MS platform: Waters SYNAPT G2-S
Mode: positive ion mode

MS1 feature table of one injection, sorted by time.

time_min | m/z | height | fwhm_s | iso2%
9.67 | 371.163 | 2.6e2 | 43 | -
9.67 | 329.211 | 2.4e2 | 28 | -
9.73 | 200.863 | 2.0e3 | 76 | -
9.73 | 114.067 | 1.1e3 | 88 | -
9.73 | 252.876 | 9.8e2 | 68 | -
9.73 | 446.886 | 8.9e2 | 40 | -
9.73 | 383.276 | 8.4e2 | 24 | -
9.73 | 427.304 | 7.7e2 | 28 | -
9.73 | 285.131 | 4.7e2 | 149 | -
9.73 | 318.124 | 4.1e2 | 183 | -
9.73 | 398.241 | 4.0e2 | 72 | -
9.73 | 279.192 | 3.9e2 | 32 | -
9.73 | 229.104 | 3.7e2 | 53 | -
9.73 | 577.244 | 3.7e2 | 44 | -
9.73 | 493.225 | 3.3e2 | 28 | -
9.73 | 232.810 | 2.7e2 | 40 | -
9.81 | 199.181 | 1.3e3 | 253 | -
9.81 | 136.022 | 8.7e2 | 45 | -
9.81 | 609.360 | 6.6e2 | 12 | -
9.81 | 402.357 | 5.3e2 | 216 | -
9.81 | 582.860 | 5.1e2 | 25 | -
9.81 | 157.084 | 4.3e2 | 292 | -
9.81 | 333.095 | 4.0e2 | 40 | -
9.81 | 293.173 | 3.8e2 | 101 | -
9.81 | 257.100 | 3.0e2 | 45 | -
9.87 | 405.172 | 7.3e2 | 136 | -
9.87 | 336.838 | 6.8e2 | 85 | -
9.87 | 719.521 | 4.9e2 | 45 | -
9.87 | 449.198 | 4.6e2 | 60 | -
9.87 | 349.270 | 4.4e2 | 48 | -
9.87 | 430.388 | 4.2e2 | 101 | -
9.87 | 202.862 | 3.1e2 | 48 | -
9.87 | 156.082 | 3.1e2 | 28 | -
9.87 | 556.859 | 2.9e2 | 84 | -
9.87 | 122.072 | 2.5e2 | 56 | -
9.87 | 197.130 | 1.9e2 | 32 | -
9.95 | 273.095 | 1.8e3 | 253 | -
9.95 | 268.850 | 8.4e2 | 85 | -
9.95 | 481.307 | 4.5e2 | 36 | -
9.95 | 135.092 | 3.2e2 | 48 | -
9.95 | 313.162 | 2.9e2 | 23 | -
10.01 | 301.075 | 1.6e3 | 160 | -
10.01 | 165.113 | 8.6e2 | 23 | -
10.01 | 758.218 | 6.0e2 | 52 | 58
10.01 | 779.150 | 5.5e2 | 45 | -
10.01 | 780.152 | 4.8e2 | 52 | -
10.01 | 303.103 | 4.7e2 | 73 | -
10.01 | 411.119 | 3.9e2 | 40 | -
10.01 | 168.114 | 3.4e2 | 204 | -
10.01 | 557.095 | 2.4e2 | 48 | -
10.06 | 166.085 | 2.0e3 | 96 | -
10.06 | 279.093 | 1.8e3 | 264 | -
10.06 | 236.168 | 1.3e3 | 51 | -
10.06 | 176.120 | 1.2e3 | 20 | -
10.06 | 289.123 | 8.5e2 | 33 | -
10.06 | 250.179 | 7.6e2 | 69 | -
10.06 | 771.608 | 4.8e2 | 33 | -
10.06 | 336.130 | 4.6e2 | 56 | -
10.06 | 192.137 | 4.0e2 | 45 | -
10.06 | 274.167 | 3.7e2 | 48 | -
10.06 | 291.158 | 3.3e2 | 16 | -
10.06 | 376.257 | 3.2e2 | 52 | -
10.06 | 400.216 | 2.5e2 | 23 | -
10.06 | 489.192 | 2.3e2 | 52 | -
10.06 | 399.272 | 2.2e2 | 28 | -
10.14 | 361.147 | 1.3e3 | 193 | -
10.14 | 359.104 | 7.6e2 | 32 | -
10.14 | 610.185 | 5.2e2 | 68 | -
10.14 | 221.163 | 3.7e2 | 43 | -
10.14 | 347.132 | 3.5e2 | 60 | -
10.14 | 120.082 | 3.0e2 | 23 | -
10.20 | 327.101 | 1.5e3 | 20 | -
10.20 | 385.234 | 1.4e3 | 21 | -
10.20 | 565.386 | 1.2e3 | 16 | -
10.20 | 549.409 | 7.2e2 | 21 | -
10.20 | 152.119 | 6.9e2 | 172 | -
10.20 | 284.295 | 5.9e2 | 28 | -
10.20 | 379.115 | 5.8e2 | 16 | -
10.20 | 304.300 | 5.6e2 | 73 | -
10.20 | 401.211 | 5.4e2 | 16 | -
10.20 | 167.080 | 4.8e2 | 84 | -
10.20 | 691.497 | 4.0e2 | 28 | -
10.20 | 218.921 | 3.8e2 | 76 | -
10.20 | 640.820 | 3.8e2 | 112 | -
10.20 | 134.072 | 3.5e2 | 197 | -
10.20 | 216.125 | 3.5e2 | 48 | -
10.20 | 399.248 | 2.5e2 | 44 | -
10.20 | 345.189 | 2.4e2 | 52 | -
10.20 | 277.106 | 2.1e2 | 28 | -
10.28 | 339.287 | 1.9e3 | 23 | -
10.28 | 174.128 | 1.1e3 | 233 | -
10.28 | 332.332 | 1.1e3 | 68 | -
10.28 | 271.188 | 9.1e2 | 98 | -
10.28 | 178.134 | 4.8e2 | 101 | -
10.28 | 388.851 | 4.2e2 | 104 | -
10.28 | 447.101 | 3.7e2 | 16 | -
10.28 | 666.828 | 3.6e2 | 23 | -
10.28 | 113.964 | 3.6e2 | 73 | -
10.28 | 787.585 | 3.4e2 | 48 | -
10.28 | 150.092 | 3.4e2 | 35 | -
10.28 | 316.182 | 3.4e2 | 35 | -
10.28 | 137.071 | 3.2e2 | 221 | -
10.28 | 352.103 | 3.1e2 | 23 | -
10.28 | 410.853 | 2.9e2 | 23 | -
10.28 | 250.868 | 2.9e2 | 28 | -
10.28 | 182.190 | 2.4e2 | 61 | -
10.28 | 479.333 | 1.9e2 | 44 | -
10.34 | 112.896 | 6.7e2 | 81 | -
10.34 | 320.864 | 5.6e2 | 101 | -
10.34 | 520.820 | 2.9e2 | 64 | -
10.34 | 165.048 | 2.6e2 | 53 | -
10.42 | 245.100 | 1.0e3 | 244 | -
10.42 | 149.082 | 5.4e2 | 28 | -
10.42 | 181.109 | 4.2e2 | 40 | -
10.42 | 147.093 | 3.9e2 | 88 | -
10.42 | 533.220 | 3.9e2 | 104 | -
10.42 | 100.077 | 3.0e2 | 25 | -
10.42 | 362.152 | 2.8e2 | 36 | -
10.42 | 252.125 | 2.4e2 | 16 | -
10.42 | 524.830 | 2.3e2 | 20 | -
10.47 | 174.083 | 7.5e2 | 129 | -
10.47 | 315.182 | 6.5e2 | 40 | -
10.47 | 650.848 | 5.9e2 | 20 | -
10.47 | 370.869 | 4.7e2 | 23 | -
10.47 | 305.157 | 3.7e2 | 117 | -
10.47 | 404.825 | 3.3e2 | 23 | -
10.47 | 201.862 | 2.9e2 | 28 | -
10.47 | 792.768 | 2.3e2 | 23 | -
10.47 | 166.135 | 2.2e2 | 28 | -
10.53 | 125.072 | 7.3e2 | 76 | -
10.53 | 229.069 | 6.0e2 | 100 | -
10.53 | 244.924 | 4.0e2 | 160 | -
10.53 | 353.208 | 3.7e2 | 36 | -
10.53 | 536.165 | 3.2e2 | 15 | -
10.53 | 443.297 | 2.8e2 | 28 | -
10.61 | 734.809 | 5.2e2 | 156 | -
10.61 | 702.864 | 4.3e2 | 72 | -
10.61 | 138.092 | 4.2e2 | 28 | -
10.61 | 426.828 | 3.2e2 | 59 | -
10.61 | 152.083 | 3.0e2 | 79 | -
10.61 | 258.140 | 2.6e2 | 64 | -
10.61 | 171.063 | 2.6e2 | 31 | -
10.67 | 397.328 | 1.3e3 | 25 | -
10.67 | 239.089 | 6.0e2 | 31 | -
10.67 | 352.810 | 4.2e2 | 48 | -
10.67 | 347.132 | 4.0e2 | 28 | -
10.67 | 270.977 | 3.9e2 | 101 | -
10.67 | 185.890 | 2.4e2 | 56 | -
10.75 | 553.381 | 1.9e3 | 13 | -
10.75 | 261.110 | 1.5e3 | 260 | -
10.75 | 163.098 | 7.2e2 | 92 | -
10.75 | 350.254 | 5.0e2 | 88 | -
10.75 | 691.489 | 4.1e2 | 61 | -
10.75 | 329.228 | 3.2e2 | 68 | -
10.75 | 761.566 | 3.0e2 | 28 | -
10.80 | 315.178 | 9.6e2 | 180 | -
10.80 | 215.089 | 7.0e2 | 165 | -
10.80 | 566.887 | 6.5e2 | 107 | -
10.80 | 326.380 | 6.4e2 | 36 | -
10.80 | 382.316 | 4.2e2 | 108 | -
10.80 | 151.087 | 4.1e2 | 76 | -
10.80 | 174.103 | 3.8e2 | 100 | -
10.80 | 167.092 | 3.7e2 | 48 | -
10.80 | 273.131 | 3.4e2 | 87 | -
10.80 | 608.786 | 3.2e2 | 105 | -
10.80 | 175.086 | 3.0e2 | 53 | -
10.80 | 846.705 | 2.8e2 | 33 | -
10.80 | 588.807 | 2.6e2 | 41 | -
10.80 | 235.132 | 2.4e2 | 73 | -
10.80 | 232.810 | 2.3e2 | 33 | -
10.80 | 277.174 | 1.6e2 | 53 | -
10.88 | 213.147 | 9.3e2 | 173 | -
10.88 | 255.123 | 4.7e2 | 36 | -
10.88 | 546.821 | 3.1e2 | 68 | -
10.94 | 158.097 | 1.0e3 | 188 | -
10.94 | 343.127 | 4.8e2 | 20 | -
10.94 | 289.156 | 4.6e2 | 149 | -
10.94 | 326.886 | 4.6e2 | 64 | -
10.94 | 274.171 | 4.6e2 | 84 | -
10.94 | 161.108 | 3.7e2 | 53 | -
10.94 | 199.096 | 2.7e2 | 25 | -
10.94 | 181.109 | 2.5e2 | 48 | -
11.00 | 582.402 | 1.6e3 | 12 | -
11.00 | 271.152 | 1.1e3 | 236 | -
11.00 | 138.103 | 1.1e3 | 240 | -
11.00 | 579.923 | 7.6e2 | 16 | -
11.00 | 313.234 | 4.5e2 | 89 | -
11.00 | 421.231 | 3.7e2 | 112 | -
11.00 | 194.130 | 3.2e2 | 173 | -
11.00 | 201.113 | 3.2e2 | 51 | -
11.00 | 118.066 | 3.2e2 | 135 | -
11.00 | 175.123 | 3.0e2 | 40 | -
11.00 | 156.080 | 2.8e2 | 36 | -
11.00 | 299.110 | 2.6e2 | 56 | -
11.00 | 577.247 | 2.2e2 | 48 | -
11.00 | 197.129 | 1.6e2 | 16 | -
11.08 | 301.162 | 1.0e3 | 229 | -
11.08 | 162.103 | 8.4e2 | 128 | -
11.08 | 259.115 | 5.4e2 | 56 | -
11.08 | 179.118 | 3.8e2 | 140 | -
